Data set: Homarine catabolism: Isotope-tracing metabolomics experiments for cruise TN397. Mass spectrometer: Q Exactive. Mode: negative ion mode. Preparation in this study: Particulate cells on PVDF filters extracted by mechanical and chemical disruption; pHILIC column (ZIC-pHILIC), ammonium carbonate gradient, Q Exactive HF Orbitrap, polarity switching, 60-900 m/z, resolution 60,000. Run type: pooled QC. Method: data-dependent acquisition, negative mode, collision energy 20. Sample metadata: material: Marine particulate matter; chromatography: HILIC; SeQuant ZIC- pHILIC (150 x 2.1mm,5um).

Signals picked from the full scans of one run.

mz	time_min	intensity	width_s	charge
122.0349	12.49	1.3e5	3	-
91.0209	12.51	1.9e5	143	-
80.9640	12.51	3.0e5	13	-
61.0165	12.51	3.4e5	2	-
61.0168	12.53	4.3e5	4	-
122.0349	12.54	1.4e5	4	-
61.1152	12.55	1.5e5	3	-
111.0553	12.56	1.5e5	84	-
61.0017	12.57	1.5e5	1	-
99.0188	12.60	1.3e5	15	-
76.9868	12.60	1.2e5	1	-
61.0167	12.61	3.8e5	2	-
116.9275	12.63	2.8e5	3	-
61.0174	12.63	1.4e5	1	-
122.0349	12.64	1.2e5	4	-
61.0168	12.67	3.1e5	2	-
76.9868	12.67	1.4e5	1	-
116.9275	12.68	2.6e5	2	-
61.1153	12.69	1.5e5	3	-
80.9640	12.70	3.1e5	17	-
61.0174	12.70	1.9e5	1	-
73.0283	12.72	2.1e5	26	-
61.0010	12.72	1.9e5	5	-
147.0290	12.72	3.9e5	15	1
171.0057	12.72	2.7e5	18	-
116.9275	12.72	2.4e5	6	-
61.0165	12.75	4.1e5	2	-
61.0173	12.75	4.1e5	2	-
66.0085	12.75	1.3e5	2	-
82.0399	12.75	3.2e5	10	-
120.0557	12.75	2.2e5	50	1
148.0508	12.75	1.8e5	42	1
122.0349	12.75	1.4e5	5	-
105.0447	12.76	2.5e5	36	-
61.0167	12.78	5.1e5	1	1
92.0242	12.79	3.1e5	2	-
122.0349	12.79	1.5e5	3	-
61.0174	12.79	2.5e5	1	1
116.9275	12.81	2.1e5	44	-
122.0349	12.83	1.4e5	2	-
101.0233	12.84	1.6e5	15	-
145.0133	12.84	3.3e5	9	1
76.9902	12.84	2.0e5	61	-
61.1152	12.84	1.2e5	1	-
61.0173	12.89	2.6e5	1	-
101.0597	12.89	1.5e5	33	-
61.0167	12.90	2.9e5	2	-
132.0557	12.92	4.1e5	24	-
99.0188	12.92	1.4e5	22	-
90.0086	12.92	1.3e5	13	-
92.0242	12.94	3.6e5	12	-
82.0399	12.94	3.3e5	50	-
68.0129	12.94	2.5e5	48	-
122.0349	12.94	1.6e5	4	-
61.0174	12.94	1.6e5	3	-
95.9790	12.95	2.8e5	2	-
93.0334	12.95	1.7e5	186	-
132.0557	12.95	4.5e5	18	-
130.0400	12.95	1.7e5	23	1
133.0509	12.95	1.5e5	35	-
122.0349	12.95	1.4e5	1	-
93.0083	12.95	1.1e5	38	-
61.0010	12.96	1.7e5	3	-
61.1153	12.98	1.2e5	5	-
177.0398	12.98	2.3e5	10	1
61.0175	12.98	1.4e5	1	-
124.0506	12.99	1.7e5	94	-
122.0349	12.99	1.3e5	2	-
61.0167	13.00	4.4e5	2	-
80.9640	13.01	3.1e5	22	-
61.0166	13.04	2.4e5	2	-
86.0236	13.05	2.0e5	17	-
95.0239	13.05	1.8e5	62	-
122.0349	13.05	1.4e5	4	-
122.0349	13.07	1.2e5	2	-
132.9833	13.09	2.7e5	50	-
61.0004	13.10	2.0e5	4	-
61.0166	13.11	4.2e5	3	-
122.0349	13.14	1.5e5	4	-
61.0171	13.15	4.2e5	1	-
61.1152	13.15	1.4e5	2	-
91.0290	13.16	6.2e5	90	1
92.0242	13.16	3.4e5	8	-
81.0446	13.16	2.5e5	53	-
82.0286	13.16	2.4e5	56	-
136.0507	13.16	2.0e5	18	-
122.0349	13.16	1.6e5	2	-
99.0188	13.16	1.3e5	21	-
61.0010	13.20	1.4e5	3	-
130.0400	13.20	1.3e5	9	-
87.0440	13.21	2.1e5	53	-
61.0005	13.23	2.0e5	14	-
131.0340	13.25	1.7e5	8	-
66.0085	13.27	1.1e5	3	-
122.0349	13.28	1.6e5	6	-
80.9640	13.29	2.6e5	1	-
165.0186	13.30	5.2e5	10	-
61.0169	13.31	5.1e5	1	-
80.9640	13.31	3.0e5	4	-
121.0285	13.31	2.0e5	16	-
61.1153	13.31	1.5e5	4	-
61.0173	13.35	3.5e5	3	-
103.0025	13.37	1.8e5	3	-
61.0167	13.37	5.1e5	1	-
89.0232	13.37	1.4e5	31	-
95.9790	13.44	2.0e5	41	-
103.0025	13.45	3.8e5	9	1
76.9902	13.45	2.3e5	38	-
61.0174	13.46	3.5e5	4	-
115.0026	13.46	1.1e5	20	-
61.0166	13.49	5.0e5	3	-
132.9833	13.50	3.1e5	24	-
61.0005	13.53	2.1e5	8	-
80.9640	13.54	2.5e5	4	-
132.0557	13.54	2.1e5	1	-
61.0164	13.57	2.7e5	1	-
61.0169	13.58	4.8e5	1	-
122.0348	13.58	1.4e5	2	-
130.0400	13.58	1.3e5	14	-
61.0167	13.61	3.0e5	1	-
61.0173	13.64	1.9e5	2	-
76.9688	13.66	2.1e5	27	-
82.0399	13.67	2.7e5	8	-
80.9640	13.67	2.6e5	7	-
61.0166	13.67	3.4e5	1	-
87.0440	13.67	2.0e5	13	-
132.0557	13.69	3.3e5	6	-
131.0355	13.69	1.2e5	6	-
133.0132	13.70	2.2e5	7	-
61.0009	13.72	1.9e5	4	-
61.0166	13.75	5.4e5	1	-
61.0173	13.75	2.7e5	3	-
76.9901	13.77	2.4e5	20	-
80.9640	13.78	2.7e5	7	-
122.0349	13.78	1.3e5	3	-
82.0399	13.79	2.5e5	16	-
132.9833	13.81	3.0e5	19	-
61.0172	13.81	2.9e5	1	-
87.0440	13.83	1.9e5	16	-
101.0596	13.83	1.4e5	38	-
61.0175	13.85	1.9e5	1	-
61.0167	13.86	3.8e5	2	-
116.9275	13.86	1.3e5	22	-
122.0349	13.86	1.2e5	2	-
122.0348	13.90	1.1e5	2	-
61.0173	13.90	4.0e5	2	-
179.0554	13.90	1.3e5	9	-
61.0010	13.91	1.4e5	4	-
80.9640	13.93	2.7e5	8	-
76.9902	13.93	2.3e5	5	-
61.1152	13.95	1.3e5	5	-
61.0167	13.95	3.7e5	3	-
76.9902	13.95	2.3e5	2	-
132.9833	13.96	3.2e5	4	-
61.0175	13.99	1.5e5	1	-
92.0242	14.00	2.2e5	13	-
136.0507	14.00	1.3e5	25	-
80.9640	14.03	2.6e5	4	-
61.0165	14.05	3.5e5	2	-
87.0440	14.05	1.8e5	7	-
101.0597	14.05	1.3e5	9	-
61.0174	14.05	2.9e5	2	-
82.0399	14.05	2.3e5	2	-
92.0242	14.07	2.2e5	12	-
76.9688	14.10	1.7e5	13	-
95.9790	14.12	1.6e5	14	-
116.9275	14.15	1.1e5	5	-
148.9610	14.17	1.9e5	100	-
132.9833	14.17	3.1e5	6	-
61.0165	14.18	5.2e5	3	-
61.0173	14.18	4.9e5	1	-
76.9902	14.19	2.6e5	21	-
82.0399	14.20	2.6e5	6	-
80.9640	14.25	2.6e5	3	-
61.0013	14.25	1.1e5	1	-
61.0172	14.28	3.5e5	3	-
75.9934	14.29	2.2e5	138	-
61.0166	14.31	3.9e5	3	1
80.9640	14.31	2.7e5	4	-
132.9833	14.31	3.1e5	9	-
76.9688	14.33	1.6e5	17	-
96.9590	14.35	2.2e5	7	-
80.9640	14.37	2.5e5	2	-
76.9902	14.37	2.4e5	7	-
80.9640	14.39	2.3e5	2	-
61.0173	14.39	2.8e5	1	-
95.9790	14.42	1.5e5	9	-
98.9547	14.44	3.8e5	1	-
76.9902	14.45	2.2e5	3	-
116.9275	14.46	1.4e5	19	-
96.9408	14.48	2.3e5	2	-
118.9409	14.49	3.1e5	6	-
92.0243	14.51	3.6e5	2	-
137.9398	14.51	2.7e5	4	-
122.0349	14.51	2.4e5	2	-
118.0400	14.51	2.3e5	2	-
145.0510	14.51	2.1e5	2	-
148.0507	14.51	2.0e5	2	-
157.0149	14.52	3.7e5	804	-
158.0075	14.52	3.1e5	107	-
